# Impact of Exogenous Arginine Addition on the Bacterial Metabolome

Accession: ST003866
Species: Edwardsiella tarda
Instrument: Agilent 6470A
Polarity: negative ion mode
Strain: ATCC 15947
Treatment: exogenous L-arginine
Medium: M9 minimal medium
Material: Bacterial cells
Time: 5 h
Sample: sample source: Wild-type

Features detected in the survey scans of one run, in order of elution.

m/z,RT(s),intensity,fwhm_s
475.206,549,1.5e6,6
226.965,549,9.3e5,5
455.175,549,9.1e5,3
160.975,549,8.1e5,8
453.179,549,5.5e5,2
813.432,549,5.2e5,3
223.028,549,4.5e5,7
561.294,549,3.4e6,6
517.304,549,2.5e6,5
803.448,549,2.1e6,5
356.186,549,1.3e6,4
656.241,549,1.2e6,5
518.251,549,1.1e6,6
101.805,549,8.4e5,6
480.196,549,5.8e5,6
934.544,549,4.6e5,3
848.507,550,3.8e6,4
580.327,550,2.8e6,4
562.277,550,2.7e6,12
588.253,550,2.5e6,4
144.922,550,2.5e6,8
242.943,550,2.3e6,7
167.010,550,1.8e6,9
113.072,550,1.8e6,4
509.252,550,1.8e6,8
905.565,550,1.6e6,3
552.202,550,1.6e6,5
660.470,550,1.5e6,13
113.320,550,1.1e6,5
453.297,550,1.1e6,3
113.988,550,1.1e6,7
525.282,550,9.6e5,5
178.962,550,8.7e5,7
870.489,550,8.1e5,3
128.958,550,7.1e5,8
453.465,550,6.2e5,3
544.266,550,4.5e5,5
592.325,550,2.7e6,4
129.974,550,1.9e6,7
579.306,550,1.8e6,6
198.931,550,1.5e6,7
609.316,550,1.2e6,3
113.073,550,6.8e5,3
566.309,550,6.7e5,5
130.916,550,5.7e5,3
512.289,550,5.1e5,3
829.465,551,2.1e6,4
421.165,551,2.0e6,4
363.193,551,1.9e6,4
378.918,551,9.6e5,9
839.446,551,9.2e5,3
896.505,551,7.9e5,3
446.906,551,7.4e5,9
565.326,551,7.2e5,6
939.545,551,7.0e5,4
519.235,551,5.6e5,5
601.325,551,4.8e5,4
165.040,551,4.5e5,4
157.011,551,4.5e5,5
659.466,552,3.6e6,32
423.837,552,2.8e6,8
418.659,552,2.7e6,8
917.566,552,2.6e6,7
625.198,552,2.5e6,3
615.335,552,1.5e6,5
865.462,552,1.2e6,3
578.308,552,1.2e6,10
547.287,552,1.2e6,6
551.311,552,8.8e5,5
693.186,552,8.7e5,3
173.925,552,7.2e5,7
591.341,552,6.7e5,5
551.194,552,6.7e5,2
271.227,552,6.1e5,5
500.278,552,5.7e5,2
249.152,552,5.1e5,9
185.021,552,3.3e6,6
122.306,552,6.1e5,3
118.931,552,5.1e5,7
479.194,553,7.9e5,3
144.991,553,6.9e5,3
105.563,553,5.5e5,2
298.943,553,5.0e5,4
614.331,553,3.9e6,6
105.560,553,3.7e6,7
908.504,553,3.6e6,4
534.269,553,1.9e6,5
118.926,553,1.3e6,63
130.971,553,7.6e5,6
115.942,553,6.3e5,11
143.034,553,4.5e5,9
549.255,554,2.4e6,3
872.507,554,2.2e6,5
105.562,554,1.4e6,8
116.325,554,1.2e6,8
424.846,554,1.0e6,4
130.928,554,8.3e5,8
105.810,554,5.6e5,5
110.610,554,5.4e5,5
110.494,554,2.7e6,4
